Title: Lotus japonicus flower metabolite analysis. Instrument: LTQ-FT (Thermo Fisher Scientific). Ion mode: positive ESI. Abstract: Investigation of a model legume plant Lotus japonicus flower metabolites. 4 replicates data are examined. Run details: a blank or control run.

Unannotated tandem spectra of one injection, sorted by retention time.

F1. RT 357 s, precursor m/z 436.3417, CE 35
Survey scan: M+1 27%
strong (>30%): 390.9362

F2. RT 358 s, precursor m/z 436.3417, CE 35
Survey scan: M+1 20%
strong (>30%): 390.9119
weak (<5%): 149.1376

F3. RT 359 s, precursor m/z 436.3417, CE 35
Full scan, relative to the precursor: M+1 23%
strong (>30%): 390.9393

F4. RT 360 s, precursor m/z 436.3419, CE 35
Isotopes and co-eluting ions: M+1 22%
strong (>30%): 390.9618
weak (<5%): 149.1390

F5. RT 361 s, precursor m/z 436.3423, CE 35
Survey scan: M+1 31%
strong (>30%): 390.9217
weak (<5%): 149.1501

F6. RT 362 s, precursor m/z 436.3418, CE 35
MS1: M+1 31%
strong (>30%): 390.9552
weak (<5%): 149.1462

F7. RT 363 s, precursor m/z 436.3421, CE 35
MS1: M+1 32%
strong (>30%): 390.9636

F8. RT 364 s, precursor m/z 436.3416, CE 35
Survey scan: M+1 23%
strong (>30%): 390.9418
weak (<5%): 149.1387

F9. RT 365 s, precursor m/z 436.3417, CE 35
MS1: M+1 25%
strong (>30%): 390.9330
weak (<5%): 149.1215

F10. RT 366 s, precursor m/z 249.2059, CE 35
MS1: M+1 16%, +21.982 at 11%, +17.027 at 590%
strong (>30%): 114.9610 173.0295
medium (5-30%): 174.9813 231.0794
weak (<5%): 174.0847

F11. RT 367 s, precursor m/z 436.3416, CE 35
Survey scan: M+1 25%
strong (>30%): 390.9449
weak (<5%): 149.0554

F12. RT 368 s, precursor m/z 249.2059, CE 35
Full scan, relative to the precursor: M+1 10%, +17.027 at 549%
strong (>30%): 114.9679 173.0278
medium (5-30%): 100.9857 117.1424 175.1667 231.1217

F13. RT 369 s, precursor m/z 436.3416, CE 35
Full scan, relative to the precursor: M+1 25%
strong (>30%): 390.9485
weak (<5%): 149.1278

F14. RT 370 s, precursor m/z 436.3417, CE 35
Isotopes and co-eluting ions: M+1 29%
strong (>30%): 390.9641

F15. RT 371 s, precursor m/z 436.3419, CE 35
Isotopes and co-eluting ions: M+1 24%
strong (>30%): 390.9617
weak (<5%): 149.1017

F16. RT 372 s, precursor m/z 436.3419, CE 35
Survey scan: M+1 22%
strong (>30%): 390.9548

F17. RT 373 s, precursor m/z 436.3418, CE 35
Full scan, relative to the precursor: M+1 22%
strong (>30%): 390.9249

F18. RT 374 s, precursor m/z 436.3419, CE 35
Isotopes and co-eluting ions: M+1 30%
strong (>30%): 390.9131
weak (<5%): 149.1131

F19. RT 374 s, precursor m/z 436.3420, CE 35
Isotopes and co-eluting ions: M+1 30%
strong (>30%): 390.9555

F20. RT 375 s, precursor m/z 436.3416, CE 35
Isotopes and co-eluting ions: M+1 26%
strong (>30%): 390.9440

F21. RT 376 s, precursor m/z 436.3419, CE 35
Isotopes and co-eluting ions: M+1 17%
strong (>30%): 390.9549

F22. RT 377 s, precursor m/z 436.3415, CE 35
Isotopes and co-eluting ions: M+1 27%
strong (>30%): 390.9467

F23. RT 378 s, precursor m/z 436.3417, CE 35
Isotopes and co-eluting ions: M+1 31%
strong (>30%): 390.9639
weak (<5%): 149.1562

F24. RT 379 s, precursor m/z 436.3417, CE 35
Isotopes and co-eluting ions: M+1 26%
strong (>30%): 390.9212

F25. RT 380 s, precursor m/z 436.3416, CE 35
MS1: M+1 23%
strong (>30%): 390.8987

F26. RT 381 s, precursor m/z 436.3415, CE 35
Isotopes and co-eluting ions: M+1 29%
strong (>30%): 390.9303

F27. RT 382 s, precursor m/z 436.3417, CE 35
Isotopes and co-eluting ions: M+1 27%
strong (>30%): 390.9830

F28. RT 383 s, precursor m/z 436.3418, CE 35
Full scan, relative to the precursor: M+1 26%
strong (>30%): 390.9338
weak (<5%): 149.0060

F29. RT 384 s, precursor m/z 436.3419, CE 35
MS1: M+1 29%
strong (>30%): 390.9215
weak (<5%): 149.1061

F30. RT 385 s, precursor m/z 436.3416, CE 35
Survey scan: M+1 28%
strong (>30%): 390.9610

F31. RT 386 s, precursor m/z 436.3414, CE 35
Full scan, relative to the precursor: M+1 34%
strong (>30%): 390.9297
weak (<5%): 149.0945

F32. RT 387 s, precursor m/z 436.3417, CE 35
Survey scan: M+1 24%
strong (>30%): 390.9735
weak (<5%): 149.1196

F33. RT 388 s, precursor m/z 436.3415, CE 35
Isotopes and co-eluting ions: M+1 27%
strong (>30%): 390.9534

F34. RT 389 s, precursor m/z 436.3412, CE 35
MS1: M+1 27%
strong (>30%): 390.9225

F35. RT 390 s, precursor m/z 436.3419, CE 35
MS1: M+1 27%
strong (>30%): 390.9420

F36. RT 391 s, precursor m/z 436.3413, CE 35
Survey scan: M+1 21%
strong (>30%): 390.9534
weak (<5%): 149.1423

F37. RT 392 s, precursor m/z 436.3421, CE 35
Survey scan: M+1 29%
strong (>30%): 390.9265

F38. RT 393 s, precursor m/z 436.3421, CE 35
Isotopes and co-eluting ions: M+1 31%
strong (>30%): 390.9513
weak (<5%): 149.1264

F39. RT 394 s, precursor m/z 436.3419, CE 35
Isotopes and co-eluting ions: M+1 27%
strong (>30%): 390.9741

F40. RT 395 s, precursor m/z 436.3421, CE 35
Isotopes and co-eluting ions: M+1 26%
strong (>30%): 390.9210
weak (<5%): 149.0864

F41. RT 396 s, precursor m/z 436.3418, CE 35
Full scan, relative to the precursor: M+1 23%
strong (>30%): 390.9592
weak (<5%): 149.0792

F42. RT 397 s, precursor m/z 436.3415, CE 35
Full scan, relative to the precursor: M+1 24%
strong (>30%): 390.9493
medium (5-30%): 390.3336
weak (<5%): 149.0408

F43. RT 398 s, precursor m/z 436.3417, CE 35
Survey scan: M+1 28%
strong (>30%): 390.9444
weak (<5%): 149.1615

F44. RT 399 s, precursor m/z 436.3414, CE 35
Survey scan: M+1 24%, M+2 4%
strong (>30%): 390.9215

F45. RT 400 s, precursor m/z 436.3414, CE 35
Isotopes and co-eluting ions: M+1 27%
strong (>30%): 390.9202

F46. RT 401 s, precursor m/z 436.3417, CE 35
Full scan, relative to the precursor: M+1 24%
strong (>30%): 390.9218
weak (<5%): 149.0547

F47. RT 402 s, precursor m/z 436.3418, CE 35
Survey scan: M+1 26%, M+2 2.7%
strong (>30%): 390.9070

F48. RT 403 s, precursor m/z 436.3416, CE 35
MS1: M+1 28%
strong (>30%): 390.9193

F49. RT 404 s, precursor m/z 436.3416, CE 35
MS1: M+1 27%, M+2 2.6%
strong (>30%): 391.0008

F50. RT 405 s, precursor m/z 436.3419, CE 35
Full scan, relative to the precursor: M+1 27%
strong (>30%): 390.9112

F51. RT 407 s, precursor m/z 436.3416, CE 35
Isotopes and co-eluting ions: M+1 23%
strong (>30%): 390.9210

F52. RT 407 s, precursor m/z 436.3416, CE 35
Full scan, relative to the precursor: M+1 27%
strong (>30%): 390.9366
weak (<5%): 149.1299

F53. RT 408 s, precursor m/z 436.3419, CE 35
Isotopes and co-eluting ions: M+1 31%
strong (>30%): 390.9066

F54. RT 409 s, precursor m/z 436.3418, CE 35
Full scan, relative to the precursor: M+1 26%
strong (>30%): 390.9197
weak (<5%): 149.1520

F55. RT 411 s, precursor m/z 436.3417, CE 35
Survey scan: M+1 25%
strong (>30%): 390.8906

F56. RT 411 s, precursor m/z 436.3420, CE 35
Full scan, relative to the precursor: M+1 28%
strong (>30%): 390.9004

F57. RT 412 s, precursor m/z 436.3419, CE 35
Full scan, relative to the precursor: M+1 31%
strong (>30%): 390.9391

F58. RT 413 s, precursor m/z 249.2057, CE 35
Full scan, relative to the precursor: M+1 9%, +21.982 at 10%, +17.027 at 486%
strong (>30%): 172.9922
medium (5-30%): 115.0218 117.0834 175.0561
weak (<5%): 101.0967 174.0603 230.9260

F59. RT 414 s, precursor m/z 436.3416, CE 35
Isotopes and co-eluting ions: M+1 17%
strong (>30%): 390.9452
weak (<5%): 149.0825

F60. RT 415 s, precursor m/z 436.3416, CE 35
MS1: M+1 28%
strong (>30%): 390.9482
